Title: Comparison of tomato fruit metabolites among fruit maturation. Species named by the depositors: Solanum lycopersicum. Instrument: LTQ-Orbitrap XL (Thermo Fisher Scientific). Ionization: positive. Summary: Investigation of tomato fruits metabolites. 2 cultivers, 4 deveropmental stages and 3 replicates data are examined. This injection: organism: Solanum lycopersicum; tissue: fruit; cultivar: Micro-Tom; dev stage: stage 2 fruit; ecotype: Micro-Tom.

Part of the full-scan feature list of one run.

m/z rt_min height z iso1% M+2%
682.401 51.05 1.4e5 1 33 7
247.118 51.05 1.4e5 1 11 -
372.347 51.15 6.3e4 1 24 -
235.176 51.15 5.5e4 - - -
355.284 51.15 4.0e4 - - -
1120.729 51.18 6.6e4 - - -
235.184 51.18 6.3e4 1 15 -
1102.699 51.21 1.6e5 - - -
102.091 51.51 2.3e5 - - -
235.185 51.51 4.3e4 - - -
235.176 51.78 4.0e4 - - -
102.091 51.92 2.6e5 - - -
228.232 52.18 3.6e5 1 16 -
370.332 52.28 4.2e4 1 27 -
279.159 52.34 3.8e4 - - -
102.091 52.48 2.3e5 - - -
389.112 52.58 7.6e4 1 28 14
235.175 52.58 4.0e4 - - -
766.531 52.61 4.0e4 1 39 -
102.091 52.68 2.2e5 - - -
722.505 52.71 5.0e4 1 45 -
678.479 52.74 5.6e4 1 30 -
634.452 52.88 4.7e4 1 38 -
732.547 52.98 9.7e4 1 37 11
590.426 52.98 4.2e4 1 34 -
688.521 53.02 1.8e5 1 37 7
644.494 53.18 2.5e5 1 36 7
600.468 53.32 3.3e5 1 33 5
556.442 53.42 3.5e5 1 34 5
513.419 53.45 1.1e5 1 13 -
512.416 53.55 3.6e5 - - -
283.175 53.61 5.1e4 - - -
239.149 53.61 5.1e4 - - -
102.091 53.64 2.3e5 - - -
424.363 53.67 3.1e5 1 22 -
147.031 53.67 7.9e4 - - -
407.337 53.74 5.8e4 1 22 -
380.337 53.77 1.3e5 - - -
363.310 53.77 1.1e5 - - -
1103.703 53.77 6.2e4 - - -
235.176 53.81 4.0e4 - - -
151.096 53.84 5.5e4 - - -
195.123 53.84 5.3e4 - - -
319.284 53.84 5.2e4 1 15 -
336.311 53.91 5.6e4 - - -
102.091 54.24 2.3e5 - - -
504.324 54.24 4.8e4 1 36 -
327.271 54.24 4.1e4 - - -
235.176 54.73 4.9e4 - - -
124.015 54.77 4.3e4 - - -
102.091 54.90 2.1e5 - - -
407.337 54.97 5.0e4 - - -
724.411 55.00 3.3e5 1 38 8
424.363 55.00 1.8e5 1 23 -
247.118 55.00 4.6e4 - - -
380.337 55.03 1.3e5 1 22 -
336.311 55.03 9.6e4 - - -
363.310 55.06 1.3e5 1 26 -
319.284 55.10 1.2e5 1 22 -
275.258 55.17 4.4e4 1 18 -
235.184 55.23 5.5e4 - - -
254.248 55.37 7.9e4 - - -
235.184 55.64 6.6e4 - - -
336.326 56.05 1.3e5 1 26 -
790.589 56.05 1.1e5 1 45 -
102.091 56.08 2.3e5 - - -
746.562 56.21 3.0e5 1 39 10
703.540 56.28 2.0e5 - - -
368.316 56.40 5.3e4 - - -
704.543 56.40 4.5e4 - - -
685.510 56.43 4.1e4 1 37 -
641.483 56.53 5.9e4 1 41 -
235.184 56.56 4.5e4 - - -
597.457 56.65 7.3e4 1 36 -
635.413 56.77 4.2e4 - - -
371.228 56.85 5.8e4 1 16 -
591.387 56.91 5.6e4 - - -
280.263 56.94 2.8e5 1 20 -
553.431 56.94 9.1e4 1 34 -
263.237 56.94 3.8e4 1 20 -
235.185 56.99 5.7e4 - - -
235.186 57.02 4.2e4 - - -
327.201 57.05 9.8e4 1 16 -
547.360 57.05 5.0e4 1 36 -
509.405 57.08 9.4e4 1 32 -
283.175 57.23 1.4e5 1 13 -
465.378 57.26 1.2e5 1 28 -
503.334 57.29 5.1e4 1 25 -
239.149 57.32 1.5e5 - - -
466.410 57.38 3.8e4 - - -
421.352 57.41 1.9e5 1 25 -
336.326 57.44 3.3e5 1 25 3
195.123 57.63 1.5e5 1 9 -
422.384 57.63 5.4e4 1 27 -
151.096 57.67 1.4e5 1 7 -
333.300 57.70 1.7e5 1 18 -
378.358 57.70 4.9e4 - - -
350.326 57.73 2.1e5 1 21 -
132.004 57.93 6.9e4 - - -
268.263 57.96 1.0e5 1 20 -
107.070 57.96 4.3e4 - - -
102.091 58.32 2.2e5 - - -
235.175 59.13 4.0e4 - - -
804.604 59.16 8.9e4 1 42 12
235.184 59.33 5.6e4 - - -
760.578 59.46 2.4e5 1 41 9
655.499 59.78 4.8e4 1 43 -
235.176 59.94 4.2e4 - - -
235.185 60.00 4.2e4 - - -
629.503 60.09 2.9e5 1 18 3
649.429 60.09 4.2e4 1 38 -
611.473 60.18 6.4e4 - - -
371.228 60.18 5.4e4 1 19 -
463.130 60.21 1.4e5 1 27 20
445.120 60.24 6.3e4 1 25 20
585.477 60.27 3.2e5 - - -
480.157 60.27 5.3e4 1 26 -
567.447 60.30 7.5e4 - - -
586.480 60.36 5.7e4 - - -
605.402 60.39 4.7e4 1 28 -
283.175 60.51 1.2e5 - - -
327.201 60.54 8.0e4 - - -
235.184 60.63 4.2e4 - - -
523.420 60.66 8.8e4 - - -
561.376 60.66 4.8e4 - - -
102.091 60.75 1.8e5 - - -
205.633 60.78 6.7e4 - - -
517.350 60.81 5.5e4 1 30 -
331.284 60.81 4.4e4 1 24 -
497.424 60.84 2.9e5 - - -
479.394 60.84 1.0e5 1 27 -
435.306 60.84 5.6e4 - - -
234.132 60.84 5.6e4 2 24 -
401.248 60.84 4.9e4 - - -
416.275 60.84 4.5e4 1 26 17
350.258 60.84 3.8e4 2 35 -
415.237 60.84 3.8e4 - - -
313.274 60.87 4.2e4 - - -
195.123 61.03 1.4e5 - - -
239.149 61.03 1.3e5 - - -
435.368 61.06 1.5e5 1 25 -
473.324 61.16 4.7e4 - - -
392.373 61.28 3.8e4 1 23 -
391.342 61.34 3.3e5 1 23 -
436.400 61.34 4.5e4 - - -
265.253 61.48 6.9e4 - - -
347.316 61.51 1.4e5 1 24 -
390.313 61.51 5.1e4 1 26 34
364.342 61.54 2.1e5 1 25 -
151.096 61.54 1.4e5 - - -
107.070 61.77 4.6e4 - - -
372.347 61.90 1.2e5 1 26 -
235.175 62.10 3.8e4 - - -
270.279 62.13 3.9e4 1 21 -
282.279 62.46 2.7e5 1 19 -
235.185 62.99 4.1e4 - - -
354.337 63.29 7.8e4 1 26 -
235.176 63.53 4.3e4 - - -
235.186 63.53 4.2e4 - - -
235.184 63.63 5.1e4 - - -
235.176 64.00 7.5e4 - - -
235.175 64.88 3.9e4 - - -
414.358 65.38 7.8e4 - - -
534.937 66.18 8.4e4 - - -
561.390 66.18 4.4e4 1 37 -
513.405 66.21 1.4e5 1 36 5
517.400 66.21 4.5e4 1 32 -
527.384 66.24 4.3e4 1 31 -
235.184 66.24 4.2e4 - - -
545.944 66.48 9.8e4 - - -
871.479 66.63 5.4e4 1 53 22
682.363 66.63 5.1e4 1 40 -
379.156 66.66 4.3e4 2 38 -
1245.579 66.66 3.9e4 1 72 21
284.295 66.88 2.1e5 1 18 -
554.176 67.17 6.2e4 1 34 26
371.101 67.24 5.2e4 1 27 20
235.184 67.44 4.7e4 - - -
235.176 67.47 4.3e4 - - -
443.268 67.64 7.1e4 1 24 -
453.253 67.64 5.9e4 - - -
248.148 67.67 1.3e5 2 33 -
219.648 67.70 1.7e5 - - -
423.286 67.70 1.0e5 - - -
444.306 67.70 8.9e4 1 27 -
403.280 67.70 5.6e4 1 20 -
378.289 67.73 2.7e5 2 43 -
386.275 67.73 2.6e5 2 46 -
741.582 67.73 1.7e5 1 47 11
761.588 67.73 1.5e5 1 50 13
463.337 67.73 1.0e5 1 23 -
232.173 67.73 7.2e4 - - -
801.576 67.73 7.0e4 1 53 -
227.634 67.73 6.9e4 2 25 -
249.148 67.73 5.8e4 - - -
341.305 67.76 2.8e5 1 22 -
557.443 67.76 2.5e5 2 75 -
770.535 67.76 1.5e5 1 45 11
370.300 67.76 1.5e5 2 44 -
549.454 67.76 1.3e5 2 73 -
